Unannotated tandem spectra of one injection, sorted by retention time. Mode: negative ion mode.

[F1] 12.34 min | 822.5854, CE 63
168.0380 100
281.2413 23
283.2550 13
169.0410 12
279.2255 10
282.2439 8
280.2300 5
284.2497 5
170.0425 3
255.2211 2

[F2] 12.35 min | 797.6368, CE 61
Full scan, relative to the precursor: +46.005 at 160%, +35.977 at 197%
168.0371 100
169.0401 12
255.2275 11
281.2398 6
256.2287 5
284.2620 5
170.0391 5
240.9785 3
424.9736 3
164.9924 2

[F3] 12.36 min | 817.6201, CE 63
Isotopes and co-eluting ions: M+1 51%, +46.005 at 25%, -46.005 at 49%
168.0378 100
279.2257 13
283.2560 5
169.0413 2
281.2412 2
769.6099 2
305.2393 2

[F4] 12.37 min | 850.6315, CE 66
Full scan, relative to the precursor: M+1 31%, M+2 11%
168.0379 100
169.0416 10
170.0386 5
309.2733 4
281.2410 2
279.2181 2

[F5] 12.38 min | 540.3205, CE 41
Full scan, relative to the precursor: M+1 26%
255.2249 100
256.2270 25
255.1912 12
224.0619 10
310.9889 5
496.4220 5
316.2512 5
226.0019 5
152.9903 4
356.9656 4

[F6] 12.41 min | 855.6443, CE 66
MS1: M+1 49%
168.0378 100
169.0401 3

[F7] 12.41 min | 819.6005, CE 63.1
168.0377 100
279.2237 10
283.2571 5
281.2421 4
280.2296 3
169.0403 3

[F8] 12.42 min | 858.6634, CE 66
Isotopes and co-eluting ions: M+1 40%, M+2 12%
168.0379 100
283.2539 8
279.2217 6
169.0416 6
241.0024 3
281.2404 3
122.9801 3
170.0428 2

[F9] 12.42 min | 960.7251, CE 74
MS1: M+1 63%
279.2258 100
303.2252 44
281.2404 22
239.2299 14
304.2281 13
152.9904 11
280.2285 8
305.2366 7
255.2276 6
393.2220 6

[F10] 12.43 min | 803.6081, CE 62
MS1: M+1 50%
168.0378 100
281.2400 18
255.2229 10
279.2275 10
282.2450 6
282.2247 3
280.2275 3
169.0339 2
743.5714 2
256.2253 2

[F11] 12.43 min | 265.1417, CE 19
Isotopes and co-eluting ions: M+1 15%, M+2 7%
265.1416 100
216.9855 11
147.0002 8
130.9886 7
244.9931 7
224.9816 6
108.9847 6
176.9783 6
177.9749 5
203.0600 5

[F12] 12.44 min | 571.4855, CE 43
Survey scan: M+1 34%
320.9577 100
182.9815 90
297.2373 77
555.4156 75
392.9525 61
171.0987 60
237.1553 60
134.9749 58
125.0917 55
539.4368 55

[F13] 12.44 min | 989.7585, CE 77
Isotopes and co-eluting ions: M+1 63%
279.2257 100
281.2417 52
303.2243 28
280.2264 25
152.9915 25
267.2627 20
305.2349 18
304.2259 11
259.2364 10
331.2524 9

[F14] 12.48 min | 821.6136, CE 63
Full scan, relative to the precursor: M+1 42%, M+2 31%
168.0381 100
169.0411 5
283.2535 5
279.2236 4
281.2367 3
284.2589 2
280.2284 2

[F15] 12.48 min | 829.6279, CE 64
168.0377 100
279.2272 6
281.2432 4
283.2561 4
169.0410 3
771.6207 3

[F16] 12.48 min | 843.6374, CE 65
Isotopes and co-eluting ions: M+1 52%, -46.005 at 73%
168.0379 100
169.0412 3

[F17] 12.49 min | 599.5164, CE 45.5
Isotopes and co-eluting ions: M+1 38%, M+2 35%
354.9687 100
294.9748 72
300.0655 55
312.9884 52
482.9800 51
118.9750 45
221.1138 44
317.9560 43
408.9877 43
370.9728 41

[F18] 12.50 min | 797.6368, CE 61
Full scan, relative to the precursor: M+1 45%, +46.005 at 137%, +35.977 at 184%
168.0378 100
169.0394 7
255.2256 4
281.2408 3
285.2596 2
510.9374 2

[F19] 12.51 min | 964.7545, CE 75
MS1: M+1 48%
279.2249 100
281.2399 100
280.2260 25
282.2437 23
255.2261 10
239.2321 10
267.2575 9
152.9900 9
283.2468 8
309.2674 7

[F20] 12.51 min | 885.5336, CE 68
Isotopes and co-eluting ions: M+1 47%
283.2552 100
241.0046 80
152.9915 70
303.2265 34
305.2384 23
284.2599 17
168.0392 17
279.2263 15
102.9532 14
259.0144 12

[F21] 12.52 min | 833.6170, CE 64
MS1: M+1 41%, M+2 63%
168.0376 100
169.0417 5
283.2574 2
255.2250 2

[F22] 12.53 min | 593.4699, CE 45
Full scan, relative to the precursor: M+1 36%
315.2465 100
279.2253 91
297.2356 75
575.4601 59
313.2300 48
295.2212 42
141.1249 41
281.2402 36
557.4413 35
577.4661 33

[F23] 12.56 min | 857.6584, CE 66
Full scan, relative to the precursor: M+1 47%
168.0381 100
169.0418 8

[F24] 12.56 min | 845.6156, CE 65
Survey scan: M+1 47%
168.0383 100
169.0406 3

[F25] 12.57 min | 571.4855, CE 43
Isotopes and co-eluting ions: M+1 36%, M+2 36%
239.1619 100
510.8919 92
204.9875 88
181.1030 86
292.9744 79
350.9644 77
250.9763 73
495.3735 72
401.9775 69
280.2183 65

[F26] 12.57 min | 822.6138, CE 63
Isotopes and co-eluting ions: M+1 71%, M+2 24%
168.0382 100
169.0414 10
281.2396 6
279.2277 4
283.2571 2

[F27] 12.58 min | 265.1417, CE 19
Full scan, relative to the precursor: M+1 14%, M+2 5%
265.1402 100
121.0222 9
216.9797 8
146.9988 7
104.9907 7
244.9738 6
245.9771 6
188.0425 6
128.9910 6
197.0078 6

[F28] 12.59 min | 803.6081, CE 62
168.0376 100
281.2396 14
255.2264 12
279.2227 9
280.2255 8
256.2282 6
169.0337 4
282.2454 4
744.6000 2

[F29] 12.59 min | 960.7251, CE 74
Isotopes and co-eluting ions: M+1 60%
279.2249 100
303.2238 34
281.2403 24
305.2418 18
239.2297 15
152.9888 15
280.2298 11
375.2216 11
259.2358 8
304.2263 8

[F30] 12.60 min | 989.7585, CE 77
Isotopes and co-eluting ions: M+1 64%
279.2243 100
281.2384 49
280.2256 26
303.2242 23
304.2267 22
305.2365 16
152.9904 12
267.2591 11
261.2087 7
308.2579 6

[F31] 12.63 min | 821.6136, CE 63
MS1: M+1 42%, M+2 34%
168.0377 100
169.0411 9
279.2213 4
281.2399 2
772.6320 2

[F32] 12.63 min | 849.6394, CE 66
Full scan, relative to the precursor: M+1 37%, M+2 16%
168.0378 100
169.0413 5
799.6473 3

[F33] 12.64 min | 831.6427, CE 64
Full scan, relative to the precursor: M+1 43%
168.0379 100
169.0442 4
281.2430 3

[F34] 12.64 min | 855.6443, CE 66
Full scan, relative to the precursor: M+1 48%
168.0379 100
169.0423 3

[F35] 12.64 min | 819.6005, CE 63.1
168.0380 100
279.2252 5
169.0401 4
771.6227 2

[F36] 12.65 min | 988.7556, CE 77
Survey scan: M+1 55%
279.2262 100
303.2246 92
152.9908 44
281.2403 37
331.2548 37
305.2394 32
304.2279 22
280.2303 21
239.2312 19
304.2113 15

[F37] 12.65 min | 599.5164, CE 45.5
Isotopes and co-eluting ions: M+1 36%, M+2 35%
106.9488 100
402.9547 97
384.8929 93
424.9647 87
316.9713 86
415.9326 82
174.9877 80
392.9625 77
336.1279 76
388.9701 75

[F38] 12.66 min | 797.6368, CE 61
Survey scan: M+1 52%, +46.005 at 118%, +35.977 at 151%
168.0378 100
169.0394 4
170.0447 2

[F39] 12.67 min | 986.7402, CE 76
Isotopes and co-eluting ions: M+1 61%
303.2236 100
279.2257 49
331.2561 42
152.9898 39
259.2346 23
304.2289 21
267.2622 15
305.2390 14
403.2530 13
239.2320 12

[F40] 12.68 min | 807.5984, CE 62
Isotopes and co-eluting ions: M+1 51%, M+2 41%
168.0375 100
757.6092 5
169.0400 3
281.2379 2
255.2242 2

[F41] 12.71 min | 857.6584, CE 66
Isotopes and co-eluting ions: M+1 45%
168.0380 100
169.0370 4
122.9797 2

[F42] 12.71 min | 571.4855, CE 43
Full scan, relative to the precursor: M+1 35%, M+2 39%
154.9912 100
555.4307 87
103.1120 84
249.2143 82
260.9870 81
323.0025 75
378.9699 73
513.4510 72
350.0009 70
557.4405 67

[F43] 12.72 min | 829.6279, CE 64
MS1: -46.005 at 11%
168.0380 100
279.2266 5
169.0400 3
771.6260 2

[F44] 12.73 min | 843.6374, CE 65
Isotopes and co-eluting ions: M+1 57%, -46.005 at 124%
168.0380 100

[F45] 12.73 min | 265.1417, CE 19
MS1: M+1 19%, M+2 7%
265.1382 100
121.0227 10
178.9876 9
244.9825 9
225.0044 9
146.9928 9
179.0277 8
178.9620 7
112.9902 7
246.9732 7

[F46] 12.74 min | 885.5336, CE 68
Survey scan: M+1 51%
283.2571 100
241.0043 84
152.9902 41
303.2241 30
284.2588 25
168.0380 22
305.2379 18
102.9510 14
259.0167 9
222.9880 9

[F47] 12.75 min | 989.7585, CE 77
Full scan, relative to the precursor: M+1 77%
279.2254 100
281.2390 41
152.9898 22
303.2253 21
305.2391 20
280.2274 19
304.2303 18
306.2442 9
307.2521 8
268.2660 7

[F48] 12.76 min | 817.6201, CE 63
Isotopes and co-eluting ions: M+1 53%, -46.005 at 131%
168.0378 100
279.2258 8
255.2247 3
283.2560 3
281.2397 3
305.2360 2
771.6198 2

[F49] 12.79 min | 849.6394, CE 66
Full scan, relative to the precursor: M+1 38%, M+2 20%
168.0379 100
169.0402 7
170.0401 3

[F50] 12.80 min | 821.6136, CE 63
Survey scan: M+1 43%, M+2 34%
168.0377 100
169.0412 6
170.0390 3
279.2223 2
283.2574 2

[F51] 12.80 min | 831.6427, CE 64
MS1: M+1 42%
168.0379 100
169.0412 5

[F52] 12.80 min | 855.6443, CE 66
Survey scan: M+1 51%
168.0381 100
169.0404 3

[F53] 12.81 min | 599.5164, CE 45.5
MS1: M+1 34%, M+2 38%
278.9975 100
376.9460 91
342.9929 88
376.9788 84
366.9916 79
500.9599 72
407.9550 71
222.1148 70
347.9909 69
274.9735 68

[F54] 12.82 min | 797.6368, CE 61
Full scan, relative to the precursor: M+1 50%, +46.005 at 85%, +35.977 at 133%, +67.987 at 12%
168.0377 100
169.0404 8
281.2379 2
255.2272 2

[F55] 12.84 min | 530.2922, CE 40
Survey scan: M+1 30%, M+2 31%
255.2251 100
256.2290 21
224.0625 8
168.0380 4
224.0463 4
152.9908 4
267.0182 3
154.9751 2

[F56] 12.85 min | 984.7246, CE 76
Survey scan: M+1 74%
303.2242 100
279.2240 35
152.9898 31
331.2549 23
239.2283 23
259.2344 20
329.2337 16
174.9456 15
305.2375 12
304.2248 11

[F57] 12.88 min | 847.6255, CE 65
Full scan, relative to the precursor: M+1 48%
168.0382 100
169.0376 3

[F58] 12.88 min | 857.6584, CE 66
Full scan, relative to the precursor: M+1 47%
168.0374 100
169.0397 5
283.2582 2

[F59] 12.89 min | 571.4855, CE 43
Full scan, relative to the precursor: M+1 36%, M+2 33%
125.0869 100
295.2190 89
166.0446 80
475.0085 69
401.9706 69
176.9862 68
354.9743 66
194.9669 62
388.9745 61
453.9907 58

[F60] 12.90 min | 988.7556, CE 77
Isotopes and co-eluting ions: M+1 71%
279.2253 100
303.2246 65
281.2409 51
152.9888 28
305.2368 26
280.2308 21
331.2539 14
304.2277 14
403.2502 13
267.2622 9

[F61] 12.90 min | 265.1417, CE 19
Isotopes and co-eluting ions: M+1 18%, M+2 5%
265.1406 100
226.9892 8
121.0271 7
140.9891 7
130.9914 7
216.9753 6
180.9802 6
120.9997 5
147.0049 5
123.0423 5

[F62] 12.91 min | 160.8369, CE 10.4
160.8392 100
116.9750 33
116.9889 25
118.0249 19
141.9727 14
118.9897 11
121.0041 11
142.8620 6
143.9921 4

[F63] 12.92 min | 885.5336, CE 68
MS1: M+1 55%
283.2575 100
241.0036 52
168.0373 37
152.9891 33
303.2266 30
305.2411 28
284.2584 19
102.9542 11
112.9810 9
242.0078 9

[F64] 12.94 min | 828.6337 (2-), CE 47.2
168.0379 100
771.6229 62
279.2257 21
769.6060 11
305.2406 6
283.2565 6
770.6058 5
281.2403 4
772.6237 4
255.2251 3

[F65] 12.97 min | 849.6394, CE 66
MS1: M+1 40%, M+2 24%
168.0381 100
169.0399 4

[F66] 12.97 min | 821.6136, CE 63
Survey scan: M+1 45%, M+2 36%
168.0380 100
169.0402 7
279.2285 2
280.2268 2

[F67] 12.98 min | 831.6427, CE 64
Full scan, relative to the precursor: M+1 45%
168.0376 100
169.0427 4

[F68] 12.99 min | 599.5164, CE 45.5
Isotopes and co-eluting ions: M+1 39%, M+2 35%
365.9744 100
102.9493 96
215.0210 95
402.9618 92
232.9805 88
258.9938 81
408.9802 81
393.9896 79
167.0022 79
277.2111 77

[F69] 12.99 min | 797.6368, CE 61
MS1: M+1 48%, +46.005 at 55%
168.0371 100
227.1785 3
169.0380 3

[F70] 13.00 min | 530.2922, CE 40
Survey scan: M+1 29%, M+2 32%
255.2255 100
256.2296 19
152.9905 7
224.0625 6
168.0347 5
242.0746 2

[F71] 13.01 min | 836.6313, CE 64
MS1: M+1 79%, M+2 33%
168.0375 100
169.0414 9
170.0426 2

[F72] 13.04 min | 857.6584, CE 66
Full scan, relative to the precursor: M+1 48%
168.0382 100
169.0422 4

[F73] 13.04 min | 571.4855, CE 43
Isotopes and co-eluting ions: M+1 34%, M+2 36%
366.9737 100
514.9596 90
222.9918 90
140.9920 85
306.9922 76
512.9565 75
511.4355 71
328.9583 71
555.4225 71
426.9825 63

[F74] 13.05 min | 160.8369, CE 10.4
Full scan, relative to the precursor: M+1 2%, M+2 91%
160.8353 100
142.9875 54
118.0271 44
141.9922 23
116.9820 21
120.9883 20
127.8667 11
140.9826 10
119.0011 8
119.0201 7

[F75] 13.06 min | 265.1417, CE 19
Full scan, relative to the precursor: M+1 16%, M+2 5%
265.1407 100
216.9843 20
147.0052 17
179.0273 15
178.9870 15
116.9905 14
121.0264 14
185.8609 12
244.9840 11
221.9896 10

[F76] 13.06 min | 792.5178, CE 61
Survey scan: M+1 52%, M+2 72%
279.2249 100
255.2257 68
168.0377 62
281.2403 45
280.2285 18
256.2288 8
282.2444 6
224.0625 5
169.0411 4
257.2290 4

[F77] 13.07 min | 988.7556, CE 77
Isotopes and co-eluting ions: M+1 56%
279.2268 100
303.2259 89
281.2396 40
305.2366 22
304.2231 16
267.2601 15
331.2512 15
259.2305 15
152.9921 13
280.2197 12

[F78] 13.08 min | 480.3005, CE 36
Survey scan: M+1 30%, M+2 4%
255.2249 100
256.2295 24
152.9897 9
168.0387 7
224.0632 6
283.2586 5
172.9999 5
360.9869 5
440.9688 5
402.9715 4

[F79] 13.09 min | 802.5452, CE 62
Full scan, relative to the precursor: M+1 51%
279.2244 100
255.2245 69
281.2415 56
168.0381 51
280.2288 21
256.2268 10
282.2419 9
282.2027 4
502.9577 3
224.0631 3

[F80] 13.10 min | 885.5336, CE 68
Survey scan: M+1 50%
283.2569 100
241.0045 65
152.9910 33
168.0370 27
284.2606 25
303.2224 24
305.2388 21
222.9933 13
102.9527 12
259.0193 11

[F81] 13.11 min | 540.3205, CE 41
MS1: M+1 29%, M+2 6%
255.2261 100
256.2274 16
224.0559 9
168.0391 5
168.0255 5
316.2449 4
336.9828 4
256.1905 3
302.9875 3
315.2491 3

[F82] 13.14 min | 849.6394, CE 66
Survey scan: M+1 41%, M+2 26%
168.0380 100
169.0407 5
170.0411 2

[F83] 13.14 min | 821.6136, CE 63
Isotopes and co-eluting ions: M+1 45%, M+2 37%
168.0378 100
279.2249 6
281.2347 3
771.6275 3
283.2610 3
169.0404 3
280.2223 3
170.0435 2

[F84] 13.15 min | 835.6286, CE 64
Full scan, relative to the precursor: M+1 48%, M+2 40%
168.0375 100
785.6385 5
169.0386 4
170.0420 2

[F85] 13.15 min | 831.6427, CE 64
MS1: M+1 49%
168.0376 100
279.2243 3
169.0421 3
281.2383 2

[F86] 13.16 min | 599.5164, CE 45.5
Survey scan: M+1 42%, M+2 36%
528.0315 100
149.0911 76
214.0013 68
356.0202 65
489.9395 64
154.9913 64
410.9792 63
163.9829 63
365.0022 61
506.9866 60

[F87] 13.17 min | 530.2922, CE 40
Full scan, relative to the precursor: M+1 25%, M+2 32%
255.2254 100
256.2303 23
224.0640 10
168.0357 5
257.2324 4
152.9923 3
225.0668 3
320.9884 2
375.9576 2
255.1621 2

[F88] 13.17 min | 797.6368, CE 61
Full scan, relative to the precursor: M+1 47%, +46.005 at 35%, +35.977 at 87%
168.0378 100
169.0433 6
282.2435 4
255.2231 4
281.2392 3
256.2306 3

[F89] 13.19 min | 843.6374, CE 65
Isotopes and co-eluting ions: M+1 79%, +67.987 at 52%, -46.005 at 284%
168.0380 100
283.2569 5
303.2255 2
797.6369 2
305.2391 2

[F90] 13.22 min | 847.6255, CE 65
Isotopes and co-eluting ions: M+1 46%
168.0382 100
169.0402 2

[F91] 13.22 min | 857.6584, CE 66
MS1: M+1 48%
168.0379 100
169.0415 3
799.6559 2

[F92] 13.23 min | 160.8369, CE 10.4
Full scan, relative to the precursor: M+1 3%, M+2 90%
160.8393 100
145.8580 37
118.9897 25
118.0234 20
142.9827 18

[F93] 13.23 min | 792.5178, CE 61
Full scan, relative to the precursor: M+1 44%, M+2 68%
279.2254 100
255.2253 59
281.2406 38
168.0382 38
280.2290 20
256.2283 9
224.0640 8
282.2378 7
152.9918 4
169.0423 3

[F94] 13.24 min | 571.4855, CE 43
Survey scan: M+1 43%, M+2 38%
362.9645 100
372.9821 89
192.9958 66
248.9909 66
238.9885 59
323.9730 53
447.2271 51
385.3219 50
512.9738 49
183.0989 49

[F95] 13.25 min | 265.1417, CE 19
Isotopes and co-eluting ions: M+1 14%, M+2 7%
265.1398 100
216.9821 34
147.0049 22
178.9883 20
244.9823 15
185.8653 15
206.9793 13
107.0481 12
216.9555 11
121.0264 10

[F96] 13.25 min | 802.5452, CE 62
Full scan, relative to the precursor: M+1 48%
279.2255 100
255.2243 78
281.2391 60
280.2296 35
168.0369 31
256.2286 16
224.0646 11
282.2428 10
212.0545 5
303.2238 5

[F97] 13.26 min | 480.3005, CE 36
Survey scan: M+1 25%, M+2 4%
255.2245 100
256.2287 17
224.0638 10
152.9911 9
290.9818 6
154.9879 6
168.0361 5
400.9791 4
254.9810 3
402.9625 3

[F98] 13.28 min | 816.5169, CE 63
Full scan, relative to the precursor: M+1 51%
168.0379 100
279.2240 96
255.2248 68
305.2392 45
303.2243 26
281.2407 25
283.2544 20
256.2293 12
280.2294 12
224.0619 12

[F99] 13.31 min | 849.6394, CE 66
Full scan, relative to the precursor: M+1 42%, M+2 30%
168.0381 100
169.0406 7
799.6598 2

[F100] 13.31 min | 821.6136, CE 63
168.0375 100
279.2237 7
283.2567 6
281.2372 5
280.2269 3
284.2555 2
169.0392 2

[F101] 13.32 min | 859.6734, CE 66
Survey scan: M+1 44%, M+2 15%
168.0378 100
279.2246 9
283.2563 9
169.0386 8
152.9893 4
281.2340 4
241.0075 3
240.9849 2

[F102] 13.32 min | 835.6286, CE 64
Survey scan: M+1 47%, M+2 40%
168.0378 100
169.0421 3
169.0315 2
281.2326 2

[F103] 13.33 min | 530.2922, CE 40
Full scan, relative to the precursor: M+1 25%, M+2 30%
255.2259 100
256.2311 25
224.0614 12
168.0389 4
256.2014 4
326.9763 3
152.9942 3
242.0709 2

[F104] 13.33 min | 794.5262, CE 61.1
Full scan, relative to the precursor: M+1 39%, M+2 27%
281.2411 100
255.2262 73
168.0373 66
279.2251 58
282.2432 20
280.2295 17
256.2267 16
281.2010 10
224.0639 6
283.2585 6

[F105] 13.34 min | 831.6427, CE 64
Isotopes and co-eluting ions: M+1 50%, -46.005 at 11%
168.0380 100
279.2248 6
281.2324 4
169.0410 3
255.2262 3
280.2267 2
241.0040 2

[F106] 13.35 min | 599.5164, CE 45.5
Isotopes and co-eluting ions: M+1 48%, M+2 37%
338.9839 100
262.9869 95
376.9693 86
392.9803 82
205.9635 82
450.9592 80
364.9751 79
562.9777 79
340.9927 77
339.0185 73

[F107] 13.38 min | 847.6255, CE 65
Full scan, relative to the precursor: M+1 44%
168.0380 100
169.0415 4

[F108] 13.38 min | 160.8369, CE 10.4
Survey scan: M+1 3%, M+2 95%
160.8362 100
119.0088 15
142.9957 15
120.9232 12
143.8715 5

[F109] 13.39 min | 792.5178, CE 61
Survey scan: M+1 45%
279.2248 100
255.2254 62
281.2394 49
168.0376 18
280.2286 16
256.2281 9
282.2439 7
224.0634 7
168.0201 6
225.0600 3

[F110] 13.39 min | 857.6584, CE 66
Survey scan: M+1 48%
168.0377 100
169.0415 4
152.9891 2
283.2595 2
122.9798 2

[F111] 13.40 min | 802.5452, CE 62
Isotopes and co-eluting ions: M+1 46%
279.2252 100
255.2248 82
281.2403 62
168.0376 26
280.2295 26
282.2437 11
256.2292 9
303.2214 4
224.0608 4
152.9905 4

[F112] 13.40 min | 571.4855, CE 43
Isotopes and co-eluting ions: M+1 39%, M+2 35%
176.9860 100
221.0096 87
366.9624 71
357.9722 69
244.9338 69
180.9856 68
125.0902 68
290.9899 66
127.8915 63
169.0039 62

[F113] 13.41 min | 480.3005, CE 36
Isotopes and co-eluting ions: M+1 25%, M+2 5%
255.2259 100
224.0612 13
256.2270 9
152.9893 7
283.2418 5
402.9688 5
290.9791 4
420.9696 4
272.9871 4
266.9815 4

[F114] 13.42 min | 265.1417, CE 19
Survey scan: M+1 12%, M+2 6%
265.1408 100
216.9813 26
229.8785 16
121.0232 12
185.8471 10
204.9774 10
116.9876 10
178.9901 9
118.9959 9
147.0042 9

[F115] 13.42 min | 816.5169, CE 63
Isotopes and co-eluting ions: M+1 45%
279.2254 100
255.2247 65
168.0377 51
305.2407 44
303.2251 25
281.2380 17
283.2557 16
224.0637 15
256.2299 11
280.2246 10

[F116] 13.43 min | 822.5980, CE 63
168.0383 100
279.2262 28
281.2415 14
283.2564 12
169.0406 9
282.2433 7
255.2284 6
280.2273 5
284.2621 3
303.2213 3

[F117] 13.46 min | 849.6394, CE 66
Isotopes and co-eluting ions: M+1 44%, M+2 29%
168.0379 100
169.0428 7
255.2251 2
799.6555 2

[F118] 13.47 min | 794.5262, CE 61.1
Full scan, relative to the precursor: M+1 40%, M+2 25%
281.2408 100
255.2256 72
279.2266 61
168.0377 53
280.2283 18
282.2393 17
256.2308 16
224.0633 11
152.9889 6
121.1261 5

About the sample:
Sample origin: Homo sapiens
Instrument: Agilent 6550 QTOF
Sample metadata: material: follicular fluid; method: RPLC negative mode; fertility status: Control; sample source: Follicular fluid
Title: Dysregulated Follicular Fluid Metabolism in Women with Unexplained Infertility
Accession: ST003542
